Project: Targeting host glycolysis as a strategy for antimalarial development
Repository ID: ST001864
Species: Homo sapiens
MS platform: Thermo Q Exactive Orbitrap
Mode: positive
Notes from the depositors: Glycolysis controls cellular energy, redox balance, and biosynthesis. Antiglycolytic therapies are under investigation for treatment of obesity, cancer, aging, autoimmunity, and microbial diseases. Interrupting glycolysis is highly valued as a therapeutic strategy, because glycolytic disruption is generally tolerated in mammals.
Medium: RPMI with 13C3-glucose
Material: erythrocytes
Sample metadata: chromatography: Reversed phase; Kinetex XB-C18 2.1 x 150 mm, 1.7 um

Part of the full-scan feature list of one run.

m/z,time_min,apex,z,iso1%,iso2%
263.010,1.05,2.1e5,-,-,-
249.100,1.05,2.0e5,-,-,-
92.026,1.05,2.0e5,-,-,-
89.546,1.05,1.9e5,-,-,-
195.061,1.05,1.8e5,-,-,-
175.045,1.05,1.8e5,-,-,-
190.989,1.05,1.7e5,-,-,-
101.532,1.05,1.7e5,-,-,-
172.181,1.05,1.7e5,-,-,-
245.995,1.05,1.6e5,-,-,-
167.048,1.05,1.6e5,-,-,-
154.586,1.05,1.5e5,-,-,-
234.181,1.05,1.4e5,-,-,-
272.116,1.05,1.4e5,-,-,-
132.051,1.05,1.4e5,-,-,-
249.926,1.05,1.3e5,-,-,-
231.971,1.05,1.2e5,-,-,-
221.931,1.05,1.2e5,-,-,-
303.165,1.05,1.0e5,-,-,-
268.948,1.06,1.9e5,-,-,-
288.955,1.06,1.9e5,-,-,-
287.959,1.06,1.8e5,-,-,-
234.961,1.06,1.8e5,-,-,-
423.955,1.06,1.8e5,-,-,-
311.971,1.06,1.6e5,-,-,-
92.043,1.06,1.5e5,-,-,-
234.145,1.06,1.4e5,-,-,-
108.558,1.06,1.4e5,-,-,-
197.041,1.06,1.0e5,-,-,-
123.594,1.07,2.1e5,-,-,-
257.977,1.07,2.0e5,-,-,-
92.542,1.07,1.6e5,-,-,-
350.885,1.08,2.2e5,-,-,-
418.873,1.09,2.2e5,-,-,-
245.078,1.09,2.2e5,-,-,-
486.860,1.09,2.2e5,-,-,-
171.099,1.09,1.9e5,-,-,-
284.934,1.09,1.8e5,-,-,-
336.908,1.09,1.7e5,-,-,-
112.087,1.09,1.6e5,-,-,-
